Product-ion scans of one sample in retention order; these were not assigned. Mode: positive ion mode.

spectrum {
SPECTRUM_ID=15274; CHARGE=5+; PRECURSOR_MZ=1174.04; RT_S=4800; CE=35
     Ion m/z    Rel. Int.
    1155.467          100
    1251.052           29
    1279.467           24
    1407.570           38
    1959.189           27
    1966.343           64
    1968.735           33
    1969.683           21
    1976.075           25
    1984.649           85
    1985.706           36
    1989.473           40
    1990.453           16
    1995.577           31
}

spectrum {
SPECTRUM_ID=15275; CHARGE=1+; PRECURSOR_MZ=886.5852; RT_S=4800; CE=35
     Ion m/z    Rel. Int.
     802.733           15
     832.673           13
     850.587           15
     868.609          100
}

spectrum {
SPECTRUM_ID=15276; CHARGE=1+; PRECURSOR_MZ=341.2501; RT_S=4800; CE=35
     Ion m/z    Rel. Int.
     245.301            3
     247.186            4
     323.268          100
}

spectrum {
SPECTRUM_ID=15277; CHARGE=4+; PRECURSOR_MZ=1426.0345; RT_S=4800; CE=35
     Ion m/z    Rel. Int.
    1840.841           44
    1888.453           49
    1918.262           22
    1932.466           24
    1945.475           36
    1946.824           48
    1952.666           93
    1969.356          100
    1978.858          100
    1989.798           33
    1990.684           70
    1993.492           84
    1995.807           65
    1998.815           41
}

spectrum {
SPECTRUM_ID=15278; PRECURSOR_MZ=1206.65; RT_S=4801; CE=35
     Ion m/z    Rel. Int.
    1155.099           17
    1158.898           13
    1184.709           13
    1188.119          100
}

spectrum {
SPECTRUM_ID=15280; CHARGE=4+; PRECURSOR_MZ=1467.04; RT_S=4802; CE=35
     Ion m/z    Rel. Int.
    1897.322           19
    1901.386           11
    1939.260           84
    1945.237           98
    1948.407           13
    1965.441          100
    1969.055           14
    1975.856           34
    1982.984           15
    1984.786           84
    1985.709           19
    1986.582           49
    1988.060           22
    1993.397           32
}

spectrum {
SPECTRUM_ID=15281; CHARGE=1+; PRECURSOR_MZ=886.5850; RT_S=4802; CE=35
     Ion m/z    Rel. Int.
     802.763           19
     832.711           15
     850.590           16
     868.698          100
}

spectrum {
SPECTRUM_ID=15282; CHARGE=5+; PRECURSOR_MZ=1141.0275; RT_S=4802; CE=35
     Ion m/z    Rel. Int.
    1868.386           19
    1921.153           12
    1924.626           13
    1938.308           11
    1939.150           11
    1945.800           36
    1958.498           12
    1968.783           73
    1975.376           11
    1976.369           12
    1990.064          100
    1990.921           37
    1992.686           17
    1995.441           22
}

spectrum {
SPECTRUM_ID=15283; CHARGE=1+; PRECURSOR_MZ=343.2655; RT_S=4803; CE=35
     Ion m/z    Rel. Int.
     325.251          100
}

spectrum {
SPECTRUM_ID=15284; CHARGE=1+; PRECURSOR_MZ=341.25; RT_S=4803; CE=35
     Ion m/z    Rel. Int.
     323.278          100
}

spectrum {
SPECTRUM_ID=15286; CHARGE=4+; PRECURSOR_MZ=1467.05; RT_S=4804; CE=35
     Ion m/z    Rel. Int.
    1883.869          100
    1915.324           17
    1919.965           26
    1921.263           20
    1928.005           27
    1929.917           85
    1959.847           19
    1963.926           35
    1969.912           75
    1970.976           49
    1973.825           26
    1979.387           38
    1992.631           16
    1995.179           39
}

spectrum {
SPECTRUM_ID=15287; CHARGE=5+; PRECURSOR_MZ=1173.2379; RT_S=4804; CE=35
     Ion m/z    Rel. Int.
    1799.522           10
    1875.066           23
    1898.715          100
    1918.951           23
    1933.664           10
    1960.594           17
    1973.394            9
    1975.115           45
    1977.231           11
    1987.796           90
    1990.201           11
    1990.804           10
    1995.555           31
    1998.088           18
}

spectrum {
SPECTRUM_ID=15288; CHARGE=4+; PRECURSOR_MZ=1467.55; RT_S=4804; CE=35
     Ion m/z    Rel. Int.
    1843.347           64
    1865.830            9
    1914.574            9
    1922.150           10
    1955.302           21
    1958.391          100
    1965.544           23
    1966.245           17
    1968.265           93
    1971.354            8
    1973.977           23
    1978.101            8
    1990.245           19
    1998.367           37
}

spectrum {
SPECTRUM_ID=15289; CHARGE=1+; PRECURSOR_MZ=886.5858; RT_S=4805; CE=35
     Ion m/z    Rel. Int.
     724.357            3
     802.628           13
     803.763           11
     832.685           10
     833.875            6
     850.684           14
     851.580            9
     868.681          100
     869.631           56
}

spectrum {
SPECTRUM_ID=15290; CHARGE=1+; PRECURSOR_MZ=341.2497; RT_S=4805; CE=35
     Ion m/z    Rel. Int.
     323.283          100
}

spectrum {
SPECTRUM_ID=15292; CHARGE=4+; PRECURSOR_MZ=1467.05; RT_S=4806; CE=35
     Ion m/z    Rel. Int.
    1882.445           45
    1895.578           69
    1906.458           28
    1915.036           22
    1947.644           16
    1956.672           29
    1965.961           70
    1970.906           53
    1974.986           23
    1983.620           48
    1988.866           17
    1992.363           35
    1993.510          100
    1999.486           25
}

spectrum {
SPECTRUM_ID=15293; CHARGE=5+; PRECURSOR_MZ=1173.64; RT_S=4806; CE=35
     Ion m/z    Rel. Int.
    1155.329            7
    1897.433           21
    1901.653           12
    1916.484           11
    1936.243           13
    1960.507            6
    1963.740            6
    1964.651           37
    1965.778           12
    1966.860           21
    1986.783           15
    1991.387          100
    1993.435            9
    1996.459            6
}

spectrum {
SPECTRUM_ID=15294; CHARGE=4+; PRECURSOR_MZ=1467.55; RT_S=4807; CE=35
     Ion m/z    Rel. Int.
    1839.615            9
    1852.542            5
    1915.185           10
    1919.991           60
    1934.240            5
    1937.668            5
    1946.755          100
    1950.648            5
    1964.824           46
    1979.990            6
    1984.551            4
    1986.132           18
    1986.863            5
    1996.236           15
}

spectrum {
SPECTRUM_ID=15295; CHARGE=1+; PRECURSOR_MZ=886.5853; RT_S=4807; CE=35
     Ion m/z    Rel. Int.
     802.613           17
     803.724           13
     832.575           10
     833.764           10
     850.623           15
     851.660           12
     868.668          100
     869.672           65
}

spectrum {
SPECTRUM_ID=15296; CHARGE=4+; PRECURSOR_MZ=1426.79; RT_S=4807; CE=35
     Ion m/z    Rel. Int.
    1909.487           19
    1917.717           17
    1940.234           22
    1948.560           32
    1954.204           23
    1957.264           20
    1979.027           62
    1986.091          100
    1988.611           20
    1990.398           29
    1993.657           23
    1995.848           20
    1998.889           67
    1999.491           17
}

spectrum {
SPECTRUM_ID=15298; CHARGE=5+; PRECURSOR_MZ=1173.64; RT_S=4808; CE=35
     Ion m/z    Rel. Int.
    1744.683           12
    1840.302           21
    1922.961           45
    1927.606           17
    1936.356            8
    1941.905           10
    1948.193            8
    1952.779          100
    1966.172           49
    1972.399           10
    1973.377           37
    1993.857           20
    1995.265           54
    1999.164           14
}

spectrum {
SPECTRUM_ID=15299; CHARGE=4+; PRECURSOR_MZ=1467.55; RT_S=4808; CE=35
     Ion m/z    Rel. Int.
    1885.960            7
    1931.094            5
    1942.476           13
    1951.932           30
    1955.839           19
    1970.930            7
    1972.597          100
    1978.177            6
    1986.080            5
    1990.537           14
    1993.033            8
    1994.680            7
    1995.730           17
    1999.128           18
}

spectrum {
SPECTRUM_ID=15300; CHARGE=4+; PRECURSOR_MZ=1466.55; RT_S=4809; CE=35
     Ion m/z    Rel. Int.
    1905.127           16
    1916.133            6
    1937.615            7
    1949.931            5
    1951.389           35
    1964.208           15
    1965.029           12
    1968.709            5
    1970.954           69
    1974.418           12
    1984.974          100
    1988.385           11
    1990.677            8
    1997.725           33
}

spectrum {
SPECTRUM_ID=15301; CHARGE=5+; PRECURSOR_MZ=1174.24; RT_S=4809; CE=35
     Ion m/z    Rel. Int.
    1155.691           16
    1279.247            8
    1307.729            6
    1407.521           18
    1902.798            8
    1961.956           17
    1969.846           10
    1975.018           32
    1975.681           11
    1979.325            9
    1983.901            8
    1987.846            7
    1991.097          100
    1999.857           10
}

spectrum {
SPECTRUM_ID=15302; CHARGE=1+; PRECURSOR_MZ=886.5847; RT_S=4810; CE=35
     Ion m/z    Rel. Int.
     802.617           16
     803.663           13
     832.635           11
     833.661           11
     850.611           12
     851.587            8
     868.592          100
     869.658           67
}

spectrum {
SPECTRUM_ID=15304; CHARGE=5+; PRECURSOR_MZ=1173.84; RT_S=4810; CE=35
     Ion m/z    Rel. Int.
    1155.433           16
    1307.417           10
    1407.247           24
    1782.855           11
    1884.416           15
    1901.037           54
    1926.042           20
    1943.048           40
    1957.502          100
    1985.873           36
    1987.430           13
    1989.620           41
    1990.891           37
    1995.646           11
}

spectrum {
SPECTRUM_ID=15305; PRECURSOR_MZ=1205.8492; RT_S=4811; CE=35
     Ion m/z    Rel. Int.
    1029.045           23
    1070.142           27
    1082.198           33
    1187.770          100
}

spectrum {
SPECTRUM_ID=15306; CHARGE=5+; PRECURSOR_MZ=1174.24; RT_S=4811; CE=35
     Ion m/z    Rel. Int.
    1126.495           16
    1155.763           30
    1279.434           11
    1407.683           28
    1936.504           64
    1938.561          100
    1939.324           31
    1945.539           29
    1965.715           17
    1966.875           16
    1983.786           18
    1985.445           45
    1989.550           20
    1999.469           10
}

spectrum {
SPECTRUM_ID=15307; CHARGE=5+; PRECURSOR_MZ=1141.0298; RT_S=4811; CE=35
     Ion m/z    Rel. Int.
    1916.340            7
    1924.671           16
    1937.655            8
    1942.547           27
    1944.458           31
    1957.199            8
    1960.063           14
    1964.146          100
    1969.068           34
    1976.420           34
    1982.248           14
    1990.400           50
    1998.082           24
    1999.267           17
}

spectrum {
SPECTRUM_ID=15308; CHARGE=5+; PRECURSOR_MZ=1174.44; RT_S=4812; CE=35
     Ion m/z    Rel. Int.
    1126.394            9
    1155.855           77
    1307.971           18
    1407.736           47
    1898.966           44
    1903.846           12
    1959.728           11
    1968.381           47
    1971.881           10
    1976.841           45
    1988.688           12
    1993.476          100
    1996.477           17
    1998.081           40
}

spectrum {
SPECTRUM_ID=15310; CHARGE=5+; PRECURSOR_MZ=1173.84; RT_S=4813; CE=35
     Ion m/z    Rel. Int.
    1155.536           36
    1407.516           23
    1909.229           39
    1916.814           48
    1927.656           23
    1945.316           30
    1948.219           36
    1962.681           33
    1965.809           21
    1982.061           20
    1993.805          100
    1996.315           29
    1997.142           24
    1999.265           55
}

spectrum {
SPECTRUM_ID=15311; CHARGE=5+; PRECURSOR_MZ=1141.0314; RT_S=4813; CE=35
     Ion m/z    Rel. Int.
    1093.640           20
    1123.289           31
    1367.022           19
    1870.935           31
    1874.672           19
    1915.680           43
    1931.002           36
    1936.066          100
    1950.599           48
    1955.214           20
    1962.957           22
    1964.364           21
    1970.684           18
    1985.081           66
}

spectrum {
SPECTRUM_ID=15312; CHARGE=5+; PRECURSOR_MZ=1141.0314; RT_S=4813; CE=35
     Ion m/z    Rel. Int.
    1366.999           28
    1844.624           26
    1856.568           22
    1890.855           33
    1944.295           51
    1958.543          100
    1960.254           67
    1970.982           29
    1974.738           18
    1980.646           23
    1984.462           27
    1987.547           26
    1991.718           18
    1998.102           24
}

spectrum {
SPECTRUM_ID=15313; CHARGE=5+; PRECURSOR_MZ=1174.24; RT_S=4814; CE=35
     Ion m/z    Rel. Int.
    1126.265           38
    1155.754           37
    1307.677           22
    1407.654           74
    1886.999           20
    1925.677           39
    1936.854           73
    1942.047           71
    1965.872           67
    1973.689           46
    1978.116          100
    1989.483           31
    1994.182           41
    1997.104           33
}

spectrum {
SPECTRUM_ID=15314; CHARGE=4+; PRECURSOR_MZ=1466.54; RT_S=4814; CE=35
     Ion m/z    Rel. Int.
    1809.083           17
    1897.171           83
    1900.908           89
    1918.375           33
    1922.407           68
    1941.225           79
    1945.750           29
    1948.731          100
    1975.148           16
    1980.848           17
    1990.022           21
    1992.504           47
    1997.215           62
    1999.740           16
}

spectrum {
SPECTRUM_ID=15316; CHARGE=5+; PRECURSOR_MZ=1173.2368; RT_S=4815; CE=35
     Ion m/z    Rel. Int.
    1155.421           14
    1407.406           10
    1896.502           10
    1926.756           13
    1937.270            6
    1940.979            7
    1952.006            5
    1970.197            9
    1980.756            8
    1984.846           17
    1991.176           12
    1993.985            5
    1996.391           15
    1999.198          100
}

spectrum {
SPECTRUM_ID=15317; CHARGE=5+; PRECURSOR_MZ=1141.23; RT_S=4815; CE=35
     Ion m/z    Rel. Int.
    1867.044           11
    1890.002           22
    1931.387           39
    1938.560           16
    1960.872          100
    1967.387           23
    1968.454           15
    1969.291           71
    1974.025           14
    1982.937           73
    1988.172           15
    1989.244           13
    1991.752           18
    1997.180           86
}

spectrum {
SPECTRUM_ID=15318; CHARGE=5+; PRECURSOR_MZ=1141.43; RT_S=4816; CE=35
     Ion m/z    Rel. Int.
    1123.148           11
    1905.472           11
    1906.818           17
    1935.303            9
    1961.239           11
    1965.949           13
    1967.094            7
    1974.038           31
    1976.263            9
    1983.355           37
    1984.887           32
    1991.826          100
    1995.616            8
    1997.572            8
}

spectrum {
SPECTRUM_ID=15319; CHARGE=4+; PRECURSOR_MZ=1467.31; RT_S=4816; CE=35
     Ion m/z    Rel. Int.
    1837.075           25
    1840.544           17
    1909.522           14
    1924.054           14
    1932.772           68
    1949.199           22
    1957.373           21
    1960.954           17
    1970.048           29
    1972.602           48
    1978.484           26
    1984.672           14
    1992.652          100
    1999.243           77
}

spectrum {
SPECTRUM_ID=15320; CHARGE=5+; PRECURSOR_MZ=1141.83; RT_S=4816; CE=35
     Ion m/z    Rel. Int.
    1123.343           24
    1267.264           12
    1367.225           27
    1812.903           11
    1838.202           32
    1914.033           14
    1930.015           12
    1935.314           18
    1950.509           20
    1957.632           43
    1962.270          100
    1980.683           27
    1993.221           29
    1996.682           59
}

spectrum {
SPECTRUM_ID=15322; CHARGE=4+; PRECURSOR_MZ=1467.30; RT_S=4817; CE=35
     Ion m/z    Rel. Int.
    1836.733           14
    1872.389           10
    1899.748           10
    1906.631           39
    1911.931           50
    1939.265           22
    1945.288           98
    1955.170           10
    1960.940           67
    1972.753           15
    1980.255          100
    1994.521           13
    1996.287           18
    1998.817           23
}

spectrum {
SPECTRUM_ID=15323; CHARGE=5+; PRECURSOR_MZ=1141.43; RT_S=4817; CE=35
     Ion m/z    Rel. Int.
    1093.580           23
    1122.952           25
    1366.837           48
    1915.119           32
    1938.919           44
    1952.498           40
    1953.649           51
    1968.577           46
    1971.530           35
    1976.355          100
    1981.445           22
    1986.370           46
    1990.981           39
    1992.930           26
}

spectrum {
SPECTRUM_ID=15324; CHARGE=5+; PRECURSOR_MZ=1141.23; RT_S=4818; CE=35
     Ion m/z    Rel. Int.
    1823.596           49
    1896.070            6
    1911.765           31
    1928.230            7
    1932.234            7
    1942.711            6
    1952.347            6
    1953.137            6
    1956.297            7
    1965.933           10
    1966.805            7
    1969.908           14
    1973.793           52
    1997.095          100
}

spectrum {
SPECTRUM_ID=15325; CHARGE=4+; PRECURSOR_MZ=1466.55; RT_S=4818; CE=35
     Ion m/z    Rel. Int.
    1861.434            7
    1862.207            8
    1916.892           10
    1934.908           10
    1953.055            9
    1955.339            5
    1956.956           12
    1973.439           64
    1983.387            9
    1984.310          100
    1986.302            8
    1987.175            5
    1997.200            6
    1999.502           39
}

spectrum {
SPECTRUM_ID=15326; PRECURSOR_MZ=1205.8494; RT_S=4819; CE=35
     Ion m/z    Rel. Int.
     989.983           14
    1047.232           20
    1048.408           21
    1116.124           14
    1158.451           31
    1186.175           24
    1187.969          100
}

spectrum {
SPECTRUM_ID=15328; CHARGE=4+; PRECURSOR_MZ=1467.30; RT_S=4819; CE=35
     Ion m/z    Rel. Int.
    1859.715           11
    1901.380           27
    1906.231           13
    1909.938           91
    1946.189           18
    1974.314           18
    1976.378           15
    1979.459           65
    1982.179           11
    1983.104          100
    1984.959           19
    1988.783           10
    1998.255           17
    1999.816           63
}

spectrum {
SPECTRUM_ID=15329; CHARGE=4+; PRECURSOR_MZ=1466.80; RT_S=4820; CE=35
     Ion m/z    Rel. Int.
    1857.437           16
    1869.005           59
    1896.251           13
    1934.614            8
    1949.861          100
    1954.688            7
    1970.381            7
    1971.748           10
    1972.803           20
    1975.061            8
    1979.483           15
    1980.413           14
    1987.333           10
    1992.760           21
}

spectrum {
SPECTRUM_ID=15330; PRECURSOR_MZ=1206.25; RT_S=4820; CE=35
     Ion m/z    Rel. Int.
    1082.313          100
}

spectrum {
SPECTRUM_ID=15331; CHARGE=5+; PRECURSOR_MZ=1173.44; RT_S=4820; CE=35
     Ion m/z    Rel. Int.
    1837.503           58
    1884.128           73
    1905.561           76
    1908.020           76
    1929.021           37
    1931.650           34
    1958.368           48
    1969.712           38
    1971.440          100
    1973.095           54
    1980.885           22
    1985.546           27
    1989.168           66
    1990.403           74
}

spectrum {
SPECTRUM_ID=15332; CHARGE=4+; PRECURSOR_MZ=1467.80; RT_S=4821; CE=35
     Ion m/z    Rel. Int.
    1754.611           29
    1924.488           24
    1925.649           35
    1937.822           23
    1943.926           26
    1951.797          100
    1957.746           24
    1959.765           39
    1961.134           60
    1973.257           94
    1982.677           20
    1989.480           33
    1991.974           22
    1998.251           43
}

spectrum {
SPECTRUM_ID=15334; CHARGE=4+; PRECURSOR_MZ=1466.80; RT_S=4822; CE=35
     Ion m/z    Rel. Int.
    1700.580            5
    1838.140            3
    1897.541           28
    1931.471           12
    1951.990           16
    1954.422           22
    1955.489            7
    1972.839            3
    1975.098          100
    1979.133            5
    1979.968            4
    1981.830            5
    1994.138           20
}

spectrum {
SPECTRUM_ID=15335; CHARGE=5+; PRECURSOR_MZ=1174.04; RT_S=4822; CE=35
     Ion m/z    Rel. Int.
    1307.588           10
    1407.551           22
    1859.191           32
    1860.659           13
    1865.490           12
    1919.699           22
    1928.141           21
    1937.983           11
    1949.015           10
    1960.685          100
    1975.636           22
    1986.600           17
    1988.801           37
    1995.562           20
}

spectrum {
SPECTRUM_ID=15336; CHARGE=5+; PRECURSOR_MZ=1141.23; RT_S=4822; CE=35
     Ion m/z    Rel. Int.
    1771.874            8
    1858.493            6
    1867.378            5
    1915.505            6
    1942.175           28
    1959.835           30
    1963.140          100
    1973.304           41
    1975.883           13
    1982.776           61
    1986.451           13
    1990.427           17
    1991.952            7
    1998.411           14
}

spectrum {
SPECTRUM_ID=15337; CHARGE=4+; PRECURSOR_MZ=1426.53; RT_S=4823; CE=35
     Ion m/z    Rel. Int.
    1719.321           18
    1858.468           31
    1869.016           27
    1873.983           26
    1884.525           27
    1895.981           10
    1957.382           29
    1964.463          100
    1974.456           31
    1979.036            9
    1982.292           11
    1984.307            9
    1986.555           86
    1994.467           11
}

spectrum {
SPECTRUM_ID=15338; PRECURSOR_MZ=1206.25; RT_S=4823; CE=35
     Ion m/z    Rel. Int.
    1889.515           28
    1912.314            5
    1921.078           50
    1934.980           13
    1940.687           17
    1953.018           20
    1955.850           10
    1967.643           20
    1969.539            3
    1990.141            3
    1993.879            4
    1994.518            9
    1998.801            4
    1999.817          100
}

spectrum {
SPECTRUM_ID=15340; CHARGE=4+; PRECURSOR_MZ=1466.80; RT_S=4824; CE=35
     Ion m/z    Rel. Int.
    1853.487           18
    1891.199           12
    1937.632           12
    1943.150           51
    1946.429            9
    1948.150           14
    1954.368           18
    1957.723           14
    1973.880           10
    1987.157           63
    1993.594           12
    1995.803           13
    1996.517           10
    1997.342          100
}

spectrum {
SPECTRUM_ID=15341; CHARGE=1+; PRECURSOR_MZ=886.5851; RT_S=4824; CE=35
     Ion m/z    Rel. Int.
     724.610            4
     802.718           18
     832.624           16
     850.674           18
     868.717          100
}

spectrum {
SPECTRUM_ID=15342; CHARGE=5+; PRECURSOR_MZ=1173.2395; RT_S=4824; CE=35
     Ion m/z    Rel. Int.
    1155.609            8
    1407.490           12
    1912.170           19
    1916.285           38
    1960.360          100
    1964.629            6
    1974.171            9
    1977.025           52
    1979.042           21
    1987.697            8
    1989.055           20
    1990.179           16
    1995.458           11
    1999.158           19
}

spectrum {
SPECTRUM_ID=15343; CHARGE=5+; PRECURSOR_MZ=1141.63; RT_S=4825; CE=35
     Ion m/z    Rel. Int.
    1123.275           96
    1238.812           64
    1267.111           70
    1367.076          100
    1895.791           58
    1914.818           71
    1929.673           84
    1943.245           44
    1946.089           34
    1949.419           63
    1965.716           41
    1968.132           37
    1985.063           32
    1988.351           35
}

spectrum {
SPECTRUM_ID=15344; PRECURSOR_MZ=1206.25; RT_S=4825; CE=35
     Ion m/z    Rel. Int.
    1158.475          100
    1187.965           38
}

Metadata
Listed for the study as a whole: food metagenome, blank sample
Mass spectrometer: LTQ-FT (Thermo Fisher Scientific)
Run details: food: Honey; organism: food metagenome
Study: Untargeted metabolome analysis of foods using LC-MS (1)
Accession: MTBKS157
